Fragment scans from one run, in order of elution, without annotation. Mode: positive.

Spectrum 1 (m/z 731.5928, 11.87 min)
731.592(999) | 293.209(420) | 729.580(161) | 728.531(122) | 728.448(120) |
295.224(112) | 729.530(112) | 294.220(95) | 706.148(95) | 291.229(92) |
310.310(91) | 325.253(86) | 666.796(82) | 263.240(80) | 423.370(76) |
676.650(71) | 309.186(67) | 589.518(66) | 619.462(63) | 675.399(63) |
209.005(62) | 460.320(62)

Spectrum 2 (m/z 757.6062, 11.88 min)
757.613(999) | 184.072(880) | 319.224(316) | 185.080(270) | 686.604(247) |
753.525(247) | 322.245(236) | 406.354(229) | 700.594(227) | 321.286(225) |
642.495(218) | 321.250(211) | 706.145(199) | 178.163(197) | 203.252(186) |
595.690(181) | 274.215(174) | 687.001(174) | 550.255(172) | 394.316(170) |
317.202(167) | 704.604(160)

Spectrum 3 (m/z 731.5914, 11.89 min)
731.588(999) | 293.212(918) | 711.676(218) | 310.306(209) | 459.328(171) |
295.232(143) | 225.109(138) | 729.576(127) | 508.263(117) | 395.368(116) |
264.269(113) | 453.280(102) | 264.296(100) | 282.280(100) | 696.843(100) |
217.168(97) | 473.291(97) | 225.148(96) | 308.254(96) | 295.916(94) |
693.699(93) | 617.243(88)

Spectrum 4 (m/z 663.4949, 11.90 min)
225.110(999) | 663.495(875) | 226.113(166) | 244.137(123) | 626.552(103) |
302.148(95) | 661.491(95) | 219.178(94) | 553.330(90) | 661.526(87) |
298.282(84) | 660.642(81) | 303.170(75) | 227.123(72) | 255.211(71) |
551.337(71) | 644.686(71) | 376.246(70) | 325.312(68) | 643.510(67) |
573.900(65) | 659.594(60)

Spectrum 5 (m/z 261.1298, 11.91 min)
261.126(999) | 201.139(154) | 259.192(105)

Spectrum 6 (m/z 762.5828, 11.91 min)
762.582(999) | 650.458(202) | 651.460(172) | 760.639(161) | 759.628(135) |
184.076(128) | 758.624(102) | 538.344(95) | 520.318(85) | 334.195(79) |
759.558(78) | 336.224(73) | 632.455(67) | 321.242(65) | 297.282(59) |
323.247(59) | 494.351(59) | 307.219(56) | 539.328(56) | 760.459(55) |
475.315(53) | 278.132(53)

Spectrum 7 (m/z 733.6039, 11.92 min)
733.606(999) | 731.596(945) | 295.220(492) | 293.211(485) | 731.444(189) |
461.341(165) | 450.955(153) | 296.223(141) | 396.334(139) | 575.526(136) |
730.595(95) | 323.215(91) | 320.238(90) | 665.509(86) | 185.008(81) |
217.165(80) | 664.594(80) | 731.685(80) | 321.227(77) | 730.525(77) |
719.521(75) | 398.258(74)

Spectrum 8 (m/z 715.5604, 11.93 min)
715.564(999) | 293.209(324) | 445.348(85) | 461.202(76) | 346.281(49) |
714.007(47) | 619.479(47) | 293.246(46) | 294.214(46) | 245.225(45) |
597.479(43) | 506.331(42) | 306.214(41) | 239.173(40) | 414.326(39) |
621.503(39) | 590.526(36) | 575.492(35) | 309.161(35) | 664.599(33) |
696.539(32) | 462.216(31)

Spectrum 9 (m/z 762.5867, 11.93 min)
762.590(999) | 759.625(441) | 760.625(319) | 651.454(237) | 650.459(231) |
321.239(171) | 184.072(162) | 760.447(145) | 706.629(139) | 480.361(134) |
311.155(122) | 255.132(120) | 290.147(112) | 302.220(112) | 421.331(111) |
191.175(109) | 525.195(106) | 419.249(105) | 599.507(104) | 245.222(100) |
477.340(93) | 502.996(93)

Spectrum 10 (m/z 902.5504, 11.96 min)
902.543(999) | 591.256(553) | 883.535(372) | 592.277(354) | 515.248(176) |
900.700(165) | 191.135(141) | 378.156(136) | 899.679(135) | 345.185(126) |
833.603(125) | 215.183(117) | 842.651(112) | 851.550(112) | 884.550(112) |
898.649(112) | 305.982(110) | 358.036(110) | 644.964(108) | 293.209(105) |
418.266(105) | 661.290(105)

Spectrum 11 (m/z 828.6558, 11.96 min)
267.086(999) | 828.649(304) | 285.100(279) | 265.067(272) | 268.084(255) |
715.563(251) | 437.334(204) | 447.286(202) | 534.331(202) | 761.608(197) |
771.597(193) | 719.472(189) | 543.359(182) | 177.088(172) | 241.110(161) |
250.075(159) | 239.088(157) | 221.084(156) | 490.326(146) | 759.455(139) |
759.615(139) | 302.035(131)

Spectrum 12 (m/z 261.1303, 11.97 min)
261.130(999) | 176.001(124) | 218.098(92) | 259.115(89) | 219.078(57)

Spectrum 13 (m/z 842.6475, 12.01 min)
842.646(999) | 840.638(314) | 305.215(68) | 730.513(65) | 377.192(63) |
389.309(58) | 614.460(56) | 839.723(55) | 364.219(54) | 598.489(52) |
715.579(52) | 679.381(50) | 287.254(48) | 439.316(48) | 705.488(48) |
781.561(45) | 280.081(45) | 775.504(45) | 185.095(44) | 706.503(43) |
261.892(41) | 840.498(41)

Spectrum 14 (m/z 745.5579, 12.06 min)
745.559(999) | 633.433(168) | 743.593(60) | 551.506(37) | 743.520(36) |
521.295(35) | 195.005(34) | 743.456(34) | 504.323(29) | 240.052(28) |
306.274(27) | 367.357(27) | 241.074(27) | 574.490(26) | 326.299(25) |
634.463(25) | 635.441(25) | 604.529(24) | 579.547(24) | 239.057(23) |
415.232(23) | 573.471(22)

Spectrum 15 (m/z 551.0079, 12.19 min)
423.462(999) | 390.109(818) | 527.983(793) | 413.480(775) | 424.475(769) |
453.967(763) | 497.475(720) | 367.448(715) | 433.940(684) | 453.943(678) |
413.945(636) | 431.499(612) | 452.973(587) | 523.333(581) | 370.013(569) |
384.966(569) | 537.995(551) | 432.460(527) | 390.887(509) | 482.970(502) |
340.992(490) | 326.020(484)

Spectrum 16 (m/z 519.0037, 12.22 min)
395.481(999) | 424.469(679) | 386.477(610) | 451.484(524) | 282.277(256) |
377.967(251) | 213.031(242) | 400.375(240) | 442.484(237) | 475.168(237) |
356.067(235) | 433.461(225) | 288.976(218) | 318.870(216) | 340.762(211) |
377.464(211) | 505.343(202) | 300.873(199) | 360.787(195) | 443.089(192) |
348.061(183) | 330.962(176)

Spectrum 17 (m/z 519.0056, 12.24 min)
424.477(999) | 433.476(607) | 442.483(595) | 395.474(558) | 386.476(545) |
480.479(421) | 453.968(396) | 368.968(342) | 495.232(288) | 263.859(249) |
396.737(245) | 498.497(238) | 433.946(220) | 432.475(197) | 451.511(195) |
334.079(189) | 442.995(178) | 349.771(176) | 414.473(174) | 366.926(170) |
362.890(158) | 232.838(155)

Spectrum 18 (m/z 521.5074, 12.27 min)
424.473(999) | 386.476(971) | 395.485(708) | 395.440(441) | 433.981(431) |
433.937(346) | 250.940(326) | 432.481(313) | 451.494(309) | 395.989(293) |
433.481(281) | 302.326(231) | 386.899(225) | 488.494(225) | 273.950(224) |
424.519(220) | 499.756(220) | 404.489(216) | 482.982(214) | 368.978(202) |
350.972(198) | 492.170(198)

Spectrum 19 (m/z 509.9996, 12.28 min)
386.477(999) | 442.479(862) | 433.488(857) | 451.491(748) | 424.477(644) |
368.244(633) | 256.838(628) | 381.193(628) | 392.655(628) | 386.982(617) |
291.799(584) | 395.487(573) | 493.678(568) | 468.287(540) | 372.988(530) |
330.971(524) | 382.328(519) | 348.991(486) | 470.015(480) | 481.510(453) |
311.849(442) | 431.925(437)

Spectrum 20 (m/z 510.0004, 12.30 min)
395.484(999) | 424.477(436) | 442.477(315) | 370.458(279) | 415.866(260) |
320.830(234) | 316.905(216) | 477.873(212) | 507.186(206) | 431.129(194) |
498.507(190) | 247.093(188) | 404.483(184) | 188.926(182) | 455.438(180) |
355.752(176) | 452.757(176) | 462.475(172) | 290.947(170) | 370.706(168) |
392.934(165) | 292.840(161)

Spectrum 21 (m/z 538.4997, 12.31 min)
442.486(999) | 386.471(778) | 424.474(519) | 487.890(382) | 214.917(364) |
310.009(357) | 370.691(354) | 408.237(335) | 392.062(316) | 451.487(316) |
489.508(310) | 365.153(294) | 475.097(291) | 395.478(266) | 429.746(266) |
225.070(262) | 362.945(262) | 365.987(262) | 402.808(256) | 457.248(256) |
491.134(256) | 258.831(253)

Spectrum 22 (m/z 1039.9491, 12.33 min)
1021.928(999) | 1039.946(651) | 977.937(611) | 995.953(574) | 922.018(487) |
1022.932(321) | 996.962(229) | 353.736(178) | 774.485(166) | 978.943(163) |
1006.006(163) | 704.509(158) | 893.944(157) | 1007.945(149) | 498.761(144) |
604.800(143) | 908.349(141) | 376.979(138) | 820.822(137) | 721.037(129) |
819.742(120) | 753.780(118)

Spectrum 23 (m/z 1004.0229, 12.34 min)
943.986(999) | 945.005(319) | 945.988(140) | 922.005(126) | 463.031(121) |
469.746(116) | 200.873(112) | 702.589(108) | 221.987(105) | 230.892(105) |
947.768(102) | 380.902(99) | 301.940(98) | 821.653(88) | 866.964(87) |
769.542(83) | 825.975(82) | 828.919(82) | 864.096(78) | 845.940(75) |
728.325(74) | 978.881(73)

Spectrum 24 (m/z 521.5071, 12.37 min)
424.473(999) | 442.486(534) | 395.482(475) | 451.488(298) | 386.477(238) |
433.475(219) | 424.984(175) | 433.933(155) | 507.512(142) | 347.865(140) |
355.248(124) | 492.682(122) | 330.975(117) | 501.033(117) | 403.792(115) |
312.966(114) | 188.920(109) | 404.988(109) | 433.990(109) | 489.475(104) |
291.790(99) | 414.221(99)

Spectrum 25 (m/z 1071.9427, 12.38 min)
1011.919(999) | 1029.912(803) | 1047.938(590) | 1031.938(553) | 922.000(486) |
1012.931(432) | 1013.907(417) | 1049.924(317) | 1030.901(275) | 1069.989(231) |
230.887(211) | 669.180(211) | 589.322(196) | 1020.947(192) | 881.091(190) |
366.805(188) | 1001.935(181) | 1048.954(181) | 1014.927(175) | 989.679(169) |
318.787(165) | 1006.964(165)

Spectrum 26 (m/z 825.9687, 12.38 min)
825.966(999) | 822.028(140) | 553.734(95) | 366.976(91) | 488.688(78) |
352.818(69) | 657.614(69) | 282.885(68) | 596.714(65) | 285.935(55) |
674.028(55) | 815.961(55) | 505.804(53) | 337.015(49) | 442.921(42) |
433.937(41) | 786.432(41) | 274.263(40) | 549.711(40) | 726.580(40) |
388.866(35) | 563.952(33)

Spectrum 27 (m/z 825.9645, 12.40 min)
825.970(999) | 822.015(103) | 603.816(85) | 300.877(84) | 643.180(84) |
564.161(70) | 502.030(67) | 489.932(64) | 330.408(58) | 711.976(56) |
735.614(55) | 690.002(52) | 404.259(51) | 608.121(51) | 701.381(48) |
348.874(47) | 692.223(47) | 690.579(46) | 733.913(44) | 585.170(43) |
823.061(43) | 427.729(41)

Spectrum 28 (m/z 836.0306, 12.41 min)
807.992(999) | 836.030(747) | 809.997(148) | 573.030(128) | 227.060(118) |
439.764(114) | 678.804(106) | 563.646(101) | 577.601(100) | 809.000(100) |
222.817(96) | 221.131(95) | 468.833(93) | 493.117(88) | 809.036(86) |
669.078(79) | 826.986(78) | 782.369(77) | 633.631(73) | 676.977(73) |
665.874(72) | 665.608(65)

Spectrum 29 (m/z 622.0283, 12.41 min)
622.026(999) | 540.005(192) | 473.734(173) | 457.979(161) | 450.014(153) |
415.984(152) | 451.713(141) | 371.828(134) | 569.690(130) | 420.902(127) |
494.724(127) | 513.413(127) | 375.703(126) | 331.958(123) | 242.881(103) |
410.851(95) | 477.427(92) | 516.937(91) | 395.019(86) | 333.102(84) |
558.009(83) | 360.878(80)

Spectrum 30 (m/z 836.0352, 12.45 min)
807.999(999) | 836.034(439) | 612.842(246) | 609.614(217) | 808.986(200) |
809.031(167) | 623.049(148) | 601.751(138) | 665.837(132) | 691.247(127) |
404.064(125) | 552.009(120) | 519.938(113) | 529.670(112) | 632.602(112) |
539.588(96) | 654.345(96) | 663.747(93) | 677.005(84) | 554.767(79) |
753.063(79) | 622.908(72)

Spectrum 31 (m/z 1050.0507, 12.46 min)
922.014(999) | 1011.940(400) | 1013.937(398) | 923.007(372) | 1047.927(364) |
1029.914(285) | 1031.919(265) | 578.532(257) | 821.907(224) | 422.101(214) |
449.951(186) | 1030.267(186) | 871.810(178) | 276.942(164) | 815.056(160) |
385.330(158) | 831.894(156) | 740.560(146) | 1033.813(146) | 513.237(144) |
1035.979(142) | 828.624(129)

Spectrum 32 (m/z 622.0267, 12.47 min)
622.029(999) | 260.875(201) | 385.342(137) | 239.096(129) | 516.883(128) |
418.759(112) | 376.849(109) | 427.945(107) | 455.176(100) | 558.014(95) |
548.720(89) | 415.965(87) | 473.276(84) | 241.091(82) | 251.766(82) |
392.170(79) | 549.740(79) | 494.719(76) | 252.869(75) | 393.317(75) |
445.947(75) | 524.943(67)

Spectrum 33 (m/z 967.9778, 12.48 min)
922.003(999) | 882.020(116) | 480.475(94) | 428.495(88) | 359.898(87) |
713.833(82) | 795.873(82) | 491.832(78) | 923.032(76) | 490.347(71) |
698.753(67) | 301.069(64) | 425.729(62) | 879.491(62) | 863.944(60) |
518.977(59) | 812.907(58) | 514.794(55) | 864.953(53) | 495.836(52) |
632.895(52) | 825.796(52)

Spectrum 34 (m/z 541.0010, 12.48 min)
507.497(999) | 424.474(911) | 395.479(813) | 368.972(641) | 442.490(548) |
508.003(548) | 378.342(539) | 395.982(513) | 432.001(486) | 358.968(469) |
377.974(464) | 333.163(411) | 316.929(398) | 480.990(393) | 404.991(371) |
468.890(362) | 433.479(349) | 445.913(349) | 346.889(345) | 330.934(340) |
287.147(336) | 411.890(336)

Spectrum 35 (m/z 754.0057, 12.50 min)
711.957(999) | 713.967(280) | 712.955(279) | 581.934(225) | 614.524(180) |
380.012(165) | 608.954(155) | 384.829(146) | 460.173(128) | 542.283(123) |
720.757(118) | 500.880(115) | 293.819(110) | 712.020(105) | 578.708(99) |
656.614(99) | 512.775(91) | 436.926(87) | 565.110(87) | 602.663(87) |
549.883(86) | 404.722(81)

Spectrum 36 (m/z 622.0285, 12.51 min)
622.027(999) | 430.078(111) | 232.984(107) | 427.463(99) | 475.985(98) |
539.994(95) | 459.855(93) | 280.868(89) | 299.064(89) | 558.012(76) |
562.153(75) | 325.120(74) | 353.185(70) | 182.990(69) | 323.224(68) |
411.836(64) | 402.774(63) | 471.785(62) | 475.768(55) | 438.743(51) |
442.487(51) | 490.791(50)

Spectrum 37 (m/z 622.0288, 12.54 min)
622.030(999) | 430.750(147) | 540.008(144) | 504.744(97) | 365.906(96) |
378.953(92) | 439.817(85) | 333.180(83) | 442.125(83) | 454.928(76) |
227.987(75) | 601.458(75) | 455.973(72) | 448.680(70) | 443.966(68) |
254.836(67) | 358.869(67) | 434.652(64) | 396.822(58) | 475.985(58) |
490.939(58) | 321.922(55)

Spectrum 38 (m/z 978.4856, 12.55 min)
921.998(999) | 405.308(180) | 677.991(178) | 950.466(172) | 436.316(170) |
751.520(166) | 742.211(148) | 897.875(142) | 828.733(140) | 778.851(139) |
871.603(136) | 883.155(135) | 713.328(131) | 949.981(131) | 789.979(121) |
564.956(117) | 822.705(115) | 753.666(113) | 697.116(111) | 760.656(111) |
783.621(111) | 750.534(107)

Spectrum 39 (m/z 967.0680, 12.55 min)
922.008(999) | 923.015(201) | 951.061(129) | 790.007(117) | 453.999(107) |
923.068(107) | 922.103(104) | 658.971(95) | 510.519(91) | 419.390(89) |
948.983(86) | 795.684(84) | 758.685(82) | 778.755(82) | 787.164(76) |
743.735(75) | 502.883(71) | 580.943(71) | 785.403(71) | 471.364(70) |
564.749(70) | 665.886(69)

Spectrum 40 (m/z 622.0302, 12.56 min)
622.026(999) | 540.006(250) | 212.995(155) | 348.886(135) | 268.004(133) |
460.842(133) | 257.058(128) | 475.997(120) | 456.303(119) | 328.958(117) |
283.856(113) | 508.141(109) | 415.981(108) | 413.981(98) | 452.888(95) |
342.148(94) | 316.989(88) | 430.800(88) | 517.111(88) | 541.022(86) |
448.750(84) | 565.028(83)

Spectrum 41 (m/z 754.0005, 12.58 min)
711.959(999) | 713.952(305) | 408.896(248) | 713.004(246) | 286.112(244) |
323.186(231) | 565.776(221) | 621.649(202) | 715.963(181) | 581.950(170) |
628.211(162) | 398.940(139) | 386.909(137) | 472.997(135) | 598.784(135) |
477.775(128) | 585.696(126) | 402.940(124) | 554.271(124) | 543.262(109) |
716.011(107) | 566.773(105)

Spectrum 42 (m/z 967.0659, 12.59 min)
922.010(999) | 923.015(230) | 902.003(143) | 572.857(116) | 347.183(115) |
415.952(113) | 815.809(104) | 719.856(97) | 776.920(97) | 528.628(86) |
392.848(84) | 687.003(84) | 396.826(80) | 498.478(79) | 654.202(77) |
824.389(73) | 692.587(63) | 796.566(63) | 775.789(62) | 672.949(60) |
818.733(60) | 474.124(55)

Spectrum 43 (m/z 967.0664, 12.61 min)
922.012(999) | 336.918(192) | 922.991(166) | 225.050(163) | 465.995(161) |
923.042(161) | 404.840(157) | 789.990(154) | 780.809(152) | 858.411(146) |
644.196(145) | 712.647(134) | 622.773(132) | 328.928(128) | 519.893(126) |
712.719(124) | 844.809(117) | 465.375(115) | 480.479(115) | 288.921(113) |
696.837(106) | 802.678(102)

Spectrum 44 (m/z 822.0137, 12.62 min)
822.010(999) | 485.688(243) | 513.843(223) | 609.762(182) | 654.704(147) |
768.631(147) | 648.768(142) | 522.887(133) | 740.663(128) | 581.916(123) |
693.959(123) | 547.350(120) | 485.909(118) | 542.716(118) | 617.647(118) |
648.199(118) | 682.604(118) | 644.898(115) | 394.773(110) | 544.838(96) |
652.707(93) | 720.995(93)

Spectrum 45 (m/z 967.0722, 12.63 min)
922.013(999) | 902.001(181) | 923.004(155) | 717.681(110) | 907.923(108) |
397.477(97) | 601.209(94) | 672.701(92) | 766.718(92) | 892.790(92) |
789.992(84) | 450.485(82) | 704.688(82) | 922.095(76) | 432.895(71) |
725.876(71) | 856.117(67) | 686.986(65) | 836.618(65) | 407.870(63) |
520.895(63) | 923.060(61)

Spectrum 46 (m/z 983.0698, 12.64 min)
922.003(999) | 923.017(368) | 415.040(166) | 419.070(111) | 221.082(94) |
924.028(79) | 409.903(72) | 578.755(71) | 747.384(70) | 919.947(70) |
943.995(68) | 773.274(65) | 950.995(65) | 612.133(64) | 505.906(63) |
664.747(63) | 608.756(62) | 239.101(61) | 854.598(58) | 703.726(56) |
360.783(55) | 739.697(55)

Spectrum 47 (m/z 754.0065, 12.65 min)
711.955(999) | 713.959(417) | 712.962(202) | 639.135(186) | 581.930(147) |
555.553(142) | 712.063(140) | 516.044(135) | 418.767(132) | 474.779(127) |
618.723(121) | 456.879(118) | 379.834(111) | 604.746(110) | 579.956(108) |
419.056(106) | 489.078(101) | 366.774(99) | 558.768(97) | 579.862(91) |
623.114(91) | 676.794(89)

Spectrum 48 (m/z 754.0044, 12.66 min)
711.953(999) | 713.954(351) | 712.959(173) | 609.106(126) | 541.837(124) |
404.387(123) | 423.029(103) | 718.178(97) | 469.969(90) | 580.026(87) |
736.072(81) | 619.992(76) | 631.026(73) | 635.966(73) | 521.179(71) |
476.916(70) | 581.954(67) | 495.977(64) | 254.919(61) | 438.845(60) |
448.722(47) | 529.864(46)

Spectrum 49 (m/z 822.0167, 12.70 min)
822.013(999) | 692.705(230) | 636.779(225) | 586.801(222) | 568.923(185) |
618.818(174) | 674.859(171) | 529.931(154) | 474.799(152) | 693.972(152) |
807.998(146) | 554.933(140) | 693.929(138) | 727.789(135) | 494.856(129) |
626.744(118) | 714.635(115) | 498.674(104) | 327.211(98)

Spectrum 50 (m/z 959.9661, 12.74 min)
957.994(999) | 901.989(173) | 404.487(147) | 922.013(131) | 780.174(115) |
697.870(107) | 836.106(86) | 764.750(83) | 903.014(83) | 726.504(79) |
497.857(71) | 551.730(71) | 712.792(67) | 506.529(65) | 438.663(64) |
498.500(64) | 849.580(63) | 413.930(62) | 655.971(62) | 731.834(62) |
697.955(61) | 528.892(60)

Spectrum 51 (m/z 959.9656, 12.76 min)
957.990(999) | 480.493(180) | 399.860(178) | 507.505(160) | 725.636(158) |
356.047(155) | 410.881(155) | 203.983(149) | 606.826(148) | 694.769(148) |
747.231(133) | 402.879(126) | 789.990(124) | 902.044(124) | 750.672(122) |
701.667(112) | 580.701(104) | 728.830(104) | 575.809(97) | 390.362(95) |
116.094(92) | 682.406(86)

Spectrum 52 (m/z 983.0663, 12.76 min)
922.011(999) | 943.999(227) | 923.005(177) | 462.865(110) | 534.828(106) |
898.058(97) | 675.792(87) | 968.858(80) | 677.980(78) | 738.781(71) |
749.729(69) | 785.526(66) | 752.860(64) | 916.971(64) | 921.678(61) |
797.099(60) | 819.576(60) | 731.703(57) | 678.977(54) | 826.600(49) |
341.023(41) | 636.649(36)

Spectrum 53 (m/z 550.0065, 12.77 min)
384.957(999) | 367.885(922) | 321.936(837) | 473.016(768) | 476.943(726) |
443.004(692) | 408.849(683) | 484.864(658) | 421.495(649) | 286.114(555) |
305.992(555) | 404.978(495) | 309.920(470) | 434.206(461) | 451.162(461) |
462.093(410) | 543.965(367) | 397.776(350) | 339.225(341) | 378.880(341) |
402.004(307) | 538.455(299)

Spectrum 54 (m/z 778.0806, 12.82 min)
693.987(999) | 353.135(111) | 420.848(111) | 602.132(104) | 653.722(104) |
464.849(99) | 687.072(88) | 450.918(83) | 696.004(83) | 511.071(75) |
592.304(67) | 387.999(60) | 445.905(57) | 302.960(42)

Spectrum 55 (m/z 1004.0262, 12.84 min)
943.992(999) | 922.006(189) | 944.986(123) | 831.782(66) | 873.060(64) |
498.919(61) | 887.618(52) | 406.905(51) | 443.485(49) | 923.001(46) |
502.135(42) | 307.263(41) | 845.911(37) | 445.895(32) | 568.709(32) |
638.828(32) | 854.529(32) | 480.499(31) | 599.008(31) | 700.786(29) |
764.694(29) | 487.003(28)

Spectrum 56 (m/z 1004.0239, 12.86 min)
943.991(999) | 944.992(203) | 922.006(111) | 923.028(79) | 682.677(77) |
719.736(65) | 946.012(61) | 810.705(60) | 789.967(58) | 678.171(57) |
943.879(49) | 478.012(48) | 693.159(47) | 948.042(46) | 755.767(45) |
762.568(43) | 802.829(42) | 367.994(41) | 816.709(41) | 468.789(41) |
732.771(38) | 826.638(38)

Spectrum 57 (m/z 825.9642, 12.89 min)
825.963(999) | 822.029(149) | 564.652(70) | 823.047(67) | 528.937(57) |
529.747(42) | 594.996(41) | 661.700(39) | 662.908(38) | 462.844(36) |
428.815(35) | 539.803(32) | 703.012(32) | 401.230(31) | 554.945(30) |
571.049(30) | 536.806(29) | 824.027(26) | 711.669(25) | 698.726(24) |
662.740(24) | 694.941(23)

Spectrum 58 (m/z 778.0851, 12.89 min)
693.993(999) | 526.451(177) | 642.563(174) | 498.837(143) | 481.874(133) |
350.977(116) | 614.786(116) | 305.053(115) | 662.102(113) | 643.867(111) |
336.859(103) | 548.039(101) | 360.009(93) | 467.980(89) | 661.728(88) |
516.925(83) | 611.743(69) | 626.666(62) | 495.846(57) | 736.017(57) |
512.833(54) | 617.813(46)

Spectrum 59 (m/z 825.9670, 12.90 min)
825.972(999) | 822.033(115) | 823.020(110) | 504.840(50) | 581.924(49) |
699.629(45) | 562.230(41) | 648.786(38) | 372.828(34) | 694.000(34) |
620.710(30) | 487.083(28) | 691.009(27) | 609.794(25) | 516.790(25) |
716.777(24) | 522.944(22) | 576.733(22) | 462.213(21) | 692.955(20) |
824.025(19) | 199.921(13)

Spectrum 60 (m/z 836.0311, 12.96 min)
836.026(999) | 807.996(536) | 808.039(518) | 756.764(183) | 677.635(178) |
605.904(171) | 540.905(153) | 612.147(150) | 411.012(121) | 750.818(121) |
635.330(119) | 805.646(118) | 602.740(114) | 620.997(114) | 440.999(110) |
350.990(103) | 810.015(100) | 554.873(94) | 650.708(94) | 554.004(93) |
831.906(93) | 613.071(91)

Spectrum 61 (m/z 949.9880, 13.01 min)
922.018(999) | 947.026(206) | 946.018(185) | 923.031(167) | 791.005(160) |
604.735(142) | 786.640(140) | 768.523(135) | 653.128(131) | 516.964(129) |
526.512(129) | 695.158(129) | 444.989(127) | 942.469(122) | 945.062(122) |
498.500(118) | 685.301(117) | 816.680(108) | 792.688(106) | 730.203(104) |
798.825(104) | 350.345(100)

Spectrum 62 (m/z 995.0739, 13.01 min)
922.017(999) | 923.032(154) | 922.984(119) | 481.535(110) | 618.884(95) |
868.776(95) | 664.509(84) | 613.922(76) | 214.917(73) | 546.788(73) |
742.627(73) | 822.603(71) | 713.581(69) | 558.256(64) | 950.962(64) |
924.012(61) | 922.117(55) | 790.002(54) | 803.830(53) | 849.903(53) |
881.960(53) | 732.876(52)

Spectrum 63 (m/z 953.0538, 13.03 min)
921.999(999) | 407.947(292) | 923.046(290) | 941.969(190) | 433.482(186) |
677.920(182) | 617.054(174) | 692.342(161) | 922.104(157) | 814.676(152) |
818.791(148) | 743.148(142) | 761.529(140) | 741.895(135) | 429.018(123) |
495.083(123) | 810.741(123) | 810.771(116) | 632.727(114) | 668.667(114) |
752.818(112) | 771.693(110)

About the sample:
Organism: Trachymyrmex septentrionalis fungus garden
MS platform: maXis
Study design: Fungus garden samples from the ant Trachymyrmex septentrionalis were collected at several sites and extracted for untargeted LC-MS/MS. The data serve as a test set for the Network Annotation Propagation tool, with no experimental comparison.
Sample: method: C18 reversed phase, ESI, maXis Q-TOF; extract: dichloromethane/methanol; material: fungus garden
Title: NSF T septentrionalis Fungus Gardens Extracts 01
